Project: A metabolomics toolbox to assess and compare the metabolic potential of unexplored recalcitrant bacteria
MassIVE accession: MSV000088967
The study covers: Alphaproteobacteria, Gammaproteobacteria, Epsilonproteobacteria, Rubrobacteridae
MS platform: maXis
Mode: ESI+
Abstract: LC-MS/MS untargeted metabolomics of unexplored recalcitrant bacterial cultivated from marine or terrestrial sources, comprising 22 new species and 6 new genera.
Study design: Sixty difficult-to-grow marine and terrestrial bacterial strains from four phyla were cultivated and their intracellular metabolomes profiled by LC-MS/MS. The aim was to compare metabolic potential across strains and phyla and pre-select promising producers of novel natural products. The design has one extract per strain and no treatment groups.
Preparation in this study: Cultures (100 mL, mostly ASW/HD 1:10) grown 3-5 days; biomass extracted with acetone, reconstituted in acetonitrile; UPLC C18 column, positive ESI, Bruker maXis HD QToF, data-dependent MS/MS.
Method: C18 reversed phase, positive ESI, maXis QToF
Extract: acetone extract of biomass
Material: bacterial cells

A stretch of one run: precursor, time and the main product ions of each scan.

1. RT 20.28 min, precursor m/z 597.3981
BIG PEAKS: 597.398
SMALL PEAKS: 595.381

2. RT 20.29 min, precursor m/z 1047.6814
BIG PEAKS: 1047.681
SMALL PEAKS: 765.426,859.575,1045.664

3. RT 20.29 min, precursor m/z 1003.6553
BIG PEAKS: 1003.655
SMALL PEAKS: 1001.639

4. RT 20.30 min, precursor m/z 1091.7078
BIG PEAKS: 1091.706
SMALL PEAKS: 809.452,903.601,1089.689

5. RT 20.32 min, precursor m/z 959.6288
BIG PEAKS: 959.629
SMALL PEAKS: 957.617

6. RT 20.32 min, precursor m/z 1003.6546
BIG PEAKS: 1003.655
SMALL PEAKS: 1001.640

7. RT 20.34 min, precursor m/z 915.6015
BIG PEAKS: 915.603
SMALL PEAKS: 913.588

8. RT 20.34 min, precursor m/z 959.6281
BIG PEAKS: 959.628
SMALL PEAKS: 957.607

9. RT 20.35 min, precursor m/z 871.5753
BIG PEAKS: 871.577
SMALL PEAKS: 869.557

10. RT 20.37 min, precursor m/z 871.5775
BIG PEAKS: 871.577
SMALL PEAKS: 869.564

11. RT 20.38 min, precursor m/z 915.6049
BIG PEAKS: 915.602

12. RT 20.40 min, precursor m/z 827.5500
BIG PEAKS: 827.551
SMALL PEAKS: 760.488,825.539

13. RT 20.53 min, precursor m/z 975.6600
BIG PEAKS: 975.660
SMALL PEAKS: 226.952,362.929,973.643

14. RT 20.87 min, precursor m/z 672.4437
BIG PEAKS: 672.443
SMALL PEAKS: 265.965

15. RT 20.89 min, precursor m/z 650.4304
BIG PEAKS: 650.430
MID-SIZE PEAKS: 649.459,649.961
SMALL PEAKS: 649.426,649.921

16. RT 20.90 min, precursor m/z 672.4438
BIG PEAKS: 672.444
SMALL PEAKS: 265.963

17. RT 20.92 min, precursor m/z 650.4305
BIG PEAKS: 650.429,650.930
MID-SIZE PEAKS: 649.457,649.960
SMALL PEAKS: 649.418,649.915

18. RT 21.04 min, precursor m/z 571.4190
BIG PEAKS: 571.419

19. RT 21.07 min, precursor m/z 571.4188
BIG PEAKS: 571.420

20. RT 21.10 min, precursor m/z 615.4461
BIG PEAKS: 615.446

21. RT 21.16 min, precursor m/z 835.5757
BIG PEAKS: 835.576
SMALL PEAKS: 90.977,198.975,204.039,226.952,362.927,430.915,551.304,695.463,765.466,766.468,778.535,779.539,833.555

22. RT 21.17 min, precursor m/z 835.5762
BIG PEAKS: 835.576
SMALL PEAKS: 90.977,120.967,198.975,204.040,226.953,362.928,430.916,551.304,765.466,766.471,778.537,779.539,833.560

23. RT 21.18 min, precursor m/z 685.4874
BIG PEAKS: 685.487
SMALL PEAKS: 226.952,621.389,683.935

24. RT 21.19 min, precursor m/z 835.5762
BIG PEAKS: 835.577
SMALL PEAKS: 90.977,198.975,204.040,226.952,362.928,430.915,551.306,765.468,778.537,779.541,833.557

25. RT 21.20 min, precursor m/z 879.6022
BIG PEAKS: 879.603
SMALL PEAKS: 90.977,226.953,265.963,595.332,877.584

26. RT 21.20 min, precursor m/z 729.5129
BIG PEAKS: 729.513

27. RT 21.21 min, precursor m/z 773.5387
BIG PEAKS: 773.540
SMALL PEAKS: 90.977,195.003,226.953,362.928,601.522

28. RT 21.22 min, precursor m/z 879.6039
BIG PEAKS: 879.603
SMALL PEAKS: 90.978,226.953,265.964,595.330,877.588

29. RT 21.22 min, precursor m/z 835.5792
BIG PEAKS: 835.576
SMALL PEAKS: 90.977,120.966,204.041,226.953,362.929,430.915,551.307,765.464,766.466,778.536,779.540,833.543

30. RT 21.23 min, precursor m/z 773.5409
BIG PEAKS: 773.541
SMALL PEAKS: 90.978,195.003,226.952,362.926,601.520

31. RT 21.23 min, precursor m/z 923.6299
BIG PEAKS: 923.630
SMALL PEAKS: 90.977,639.359,791.482,921.613

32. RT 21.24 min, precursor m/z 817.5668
BIG PEAKS: 817.568
SMALL PEAKS: 182.058,198.975,226.953,240.100,576.509

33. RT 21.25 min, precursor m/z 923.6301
BIG PEAKS: 923.631
SMALL PEAKS: 198.973,226.952,639.359,791.483,921.614

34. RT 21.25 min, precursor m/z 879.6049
BIG PEAKS: 879.603
SMALL PEAKS: 90.977,226.953,595.333,877.569

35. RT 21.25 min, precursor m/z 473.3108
BIG PEAKS: 473.310
SMALL PEAKS: 473.346

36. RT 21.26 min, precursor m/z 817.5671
BIG PEAKS: 817.567
SMALL PEAKS: 182.058,198.974,240.100

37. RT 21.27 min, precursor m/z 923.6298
BIG PEAKS: 923.630
SMALL PEAKS: 226.952,639.356,791.483,921.609

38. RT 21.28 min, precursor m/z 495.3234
BIG PEAKS: 495.323
SMALL PEAKS: 90.977,226.952,311.296

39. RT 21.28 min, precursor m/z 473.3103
BIG PEAKS: 473.310
SMALL PEAKS: 200.954

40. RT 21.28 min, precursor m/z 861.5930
BIG PEAKS: 861.593
SMALL PEAKS: 198.975,791.483,792.487

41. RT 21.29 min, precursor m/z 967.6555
BIG PEAKS: 967.656
SMALL PEAKS: 683.386,765.465,766.470,965.636

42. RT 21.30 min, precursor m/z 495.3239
BIG PEAKS: 495.323
SMALL PEAKS: 90.977,226.953,311.297

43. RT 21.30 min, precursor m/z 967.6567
BIG PEAKS: 967.655
SMALL PEAKS: 90.977,683.386,684.388,765.467,965.629

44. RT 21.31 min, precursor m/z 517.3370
BIG PEAKS: 517.336
SMALL PEAKS: 311.295

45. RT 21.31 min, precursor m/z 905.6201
BIG PEAKS: 905.618
SMALL PEAKS: 90.977,226.952,362.927,430.915,595.332

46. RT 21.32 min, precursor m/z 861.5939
BIG PEAKS: 861.593
SMALL PEAKS: 90.976,198.975,791.483,792.486

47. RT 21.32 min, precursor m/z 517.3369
BIG PEAKS: 517.336
SMALL PEAKS: 226.952,242.926,311.295

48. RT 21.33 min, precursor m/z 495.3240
BIG PEAKS: 495.323
SMALL PEAKS: 90.977,158.965,226.951,311.296

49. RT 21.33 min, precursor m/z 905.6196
BIG PEAKS: 905.619
SMALL PEAKS: 90.977,158.963,226.953,362.928,430.916,595.335

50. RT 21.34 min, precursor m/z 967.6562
BIG PEAKS: 967.655
SMALL PEAKS: 198.974,765.466,965.618

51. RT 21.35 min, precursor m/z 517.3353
BIG PEAKS: 517.336
SMALL PEAKS: 311.295,486.318

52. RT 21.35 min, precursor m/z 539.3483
BIG PEAKS: 539.350
SMALL PEAKS: 129.988,200.953,226.953,265.963,311.297,508.331

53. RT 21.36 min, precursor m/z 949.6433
BIG PEAKS: 949.644
SMALL PEAKS: 639.356

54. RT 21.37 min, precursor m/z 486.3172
BIG PEAKS: 486.317

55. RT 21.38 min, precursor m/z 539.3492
BIG PEAKS: 539.349
SMALL PEAKS: 90.977,129.987,200.953,226.954,265.963,311.295,312.300,508.330

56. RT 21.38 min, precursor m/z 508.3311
BIG PEAKS: 508.330
SMALL PEAKS: 507.328

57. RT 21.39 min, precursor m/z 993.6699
BIG PEAKS: 993.670
SMALL PEAKS: 226.952,791.480

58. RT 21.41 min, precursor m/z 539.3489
BIG PEAKS: 539.349
SMALL PEAKS: 90.977,129.988,200.952,226.952,265.963,311.295,508.331

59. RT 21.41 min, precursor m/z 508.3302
BIG PEAKS: 508.331
SMALL PEAKS: 507.330

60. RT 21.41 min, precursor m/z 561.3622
BIG PEAKS: 561.361
SMALL PEAKS: 311.295,530.343

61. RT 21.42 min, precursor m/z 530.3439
BIG PEAKS: 530.343

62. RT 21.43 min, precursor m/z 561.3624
BIG PEAKS: 561.362
SMALL PEAKS: 311.295,530.343

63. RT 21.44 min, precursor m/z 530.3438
BIG PEAKS: 530.343
SMALL PEAKS: 226.953

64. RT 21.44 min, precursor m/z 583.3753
BIG PEAKS: 583.375
SMALL PEAKS: 552.357

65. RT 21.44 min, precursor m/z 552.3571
BIG PEAKS: 552.358
SMALL PEAKS: 551.358

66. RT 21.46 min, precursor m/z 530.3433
BIG PEAKS: 530.344
SMALL PEAKS: 226.952

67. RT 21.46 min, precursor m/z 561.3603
BIG PEAKS: 561.362
SMALL PEAKS: 311.296,530.344

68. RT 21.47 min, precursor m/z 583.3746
BIG PEAKS: 583.375
SMALL PEAKS: 242.927,552.357,552.856

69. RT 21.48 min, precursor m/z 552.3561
BIG PEAKS: 552.356
SMALL PEAKS: 549.850

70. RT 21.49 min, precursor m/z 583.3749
BIG PEAKS: 583.375
SMALL PEAKS: 226.951,242.927,311.295,552.356,552.856

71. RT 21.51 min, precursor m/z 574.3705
BIG PEAKS: 574.369
SMALL PEAKS: 571.868

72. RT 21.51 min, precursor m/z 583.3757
BIG PEAKS: 583.375
SMALL PEAKS: 226.952,242.927,552.353,552.856

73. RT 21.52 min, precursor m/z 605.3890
BIG PEAKS: 605.387
MID-SIZE PEAKS: 265.963
SMALL PEAKS: 90.977,129.987,226.952,574.369,574.870

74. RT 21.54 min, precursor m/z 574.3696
BIG PEAKS: 574.370
SMALL PEAKS: 226.952,571.868
